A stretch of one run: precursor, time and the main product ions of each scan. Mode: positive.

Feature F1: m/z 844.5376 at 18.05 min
m=56.047;h=9
m=83.048;h=8
m=86.099;h=30
m=125.059;h=9
m=133.087;h=11
m=157.081;h=9
m=203.110;h=8
m=392.366;h=7
m=419.400;h=8
m=478.332;h=23
m=504.336;h=11
m=575.497;h=10
m=588.299;h=9
m=605.357;h=11
m=739.458;h=15
m=798.533;h=20
m=807.266;h=9
m=844.536;h=100

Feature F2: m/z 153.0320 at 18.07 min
m=60.984;h=13
m=61.000;h=2
m=74.999;h=6
m=88.954;h=26
m=96.895;h=2
m=105.012;h=13
m=120.979;h=72
m=121.004;h=20
m=121.044;h=6
m=121.127;h=2
m=122.979;h=10
m=135.022;h=9
m=153.032;h=100

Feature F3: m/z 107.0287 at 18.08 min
m=59.009;h=12
m=74.931;h=20
m=75.002;h=2
m=77.019;h=37
m=84.959;h=5
m=89.033;h=2
m=89.063;h=8
m=93.013;h=10
m=97.969;h=2
m=105.017;h=2
m=107.029;h=100

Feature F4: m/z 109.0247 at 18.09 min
m=70.959;h=8
m=76.927;h=4
m=76.973;h=7
m=77.000;h=5
m=77.018;h=1
m=79.012;h=23
m=88.971;h=1
m=107.009;h=8
m=107.048;h=1
m=109.025;h=100

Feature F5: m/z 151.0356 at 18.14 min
m=80.960;h=1
m=84.956;h=8
m=86.955;h=3
m=88.952;h=4
m=88.979;h=5
m=103.014;h=3
m=103.953;h=1
m=116.985;h=2
m=118.005;h=7
m=118.988;h=5
m=119.006;h=7
m=119.979;h=1
m=122.947;h=1
m=123.013;h=6
m=133.025;h=16
m=141.974;h=3
m=148.956;h=4
m=151.035;h=100

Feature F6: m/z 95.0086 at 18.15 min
m=64.995;h=3
m=66.934;h=2
m=75.001;h=9
m=77.000;h=5
m=81.967;h=5
m=81.987;h=1
m=85.036;h=1
m=85.996;h=11
m=86.045;h=1
m=87.955;h=4
m=92.995;h=5
m=95.008;h=100

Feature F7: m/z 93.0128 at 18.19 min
m=60.991;h=2
m=62.982;h=4
m=68.981;h=8
m=74.926;h=7
m=75.002;h=15
m=76.988;h=9
m=78.961;h=6
m=82.963;h=1
m=84.959;h=18
m=93.014;h=100

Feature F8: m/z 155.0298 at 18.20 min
m=62.981;h=4
m=64.998;h=18
m=75.002;h=6
m=76.998;h=26
m=77.019;h=4
m=84.960;h=23
m=90.902;h=7
m=92.994;h=19
m=95.009;h=100
m=97.936;h=3
m=103.004;h=4
m=105.005;h=6
m=106.955;h=6
m=107.025;h=4
m=107.083;h=4
m=123.005;h=29
m=130.926;h=4
m=135.021;h=5

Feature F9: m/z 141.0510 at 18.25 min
m=60.987;h=11
m=79.014;h=11
m=96.926;h=5
m=108.921;h=3
m=108.957;h=5
m=109.024;h=100
m=112.963;h=3
m=112.989;h=7
m=116.931;h=11
m=117.971;h=7
m=123.113;h=4
m=141.052;h=82

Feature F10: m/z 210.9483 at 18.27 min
m=140.095;h=4
m=172.932;h=25
m=178.962;h=51
m=178.983;h=25
m=179.011;h=3
m=179.062;h=15
m=179.090;h=2
m=179.214;h=4
m=180.991;h=10
m=182.920;h=11
m=192.939;h=27
m=192.958;h=20
m=192.990;h=2
m=193.047;h=11
m=201.974;h=20
m=210.948;h=100

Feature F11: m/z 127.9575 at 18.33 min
m=51.940;h=24
m=55.947;h=9
m=71.980;h=9
m=84.962;h=7
m=97.002;h=13
m=97.942;h=6
m=99.935;h=12
m=100.936;h=4
m=100.951;h=6
m=109.067;h=4
m=127.956;h=100

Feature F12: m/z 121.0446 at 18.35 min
m=64.976;h=6
m=88.953;h=100
m=90.912;h=2
m=90.947;h=3
m=91.035;h=12
m=92.980;h=6
m=93.014;h=10
m=102.974;h=6
m=103.004;h=3
m=103.034;h=3
m=121.045;h=54

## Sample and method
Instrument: 6545 Q-TOF LC/MS
This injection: run type: blank
Title: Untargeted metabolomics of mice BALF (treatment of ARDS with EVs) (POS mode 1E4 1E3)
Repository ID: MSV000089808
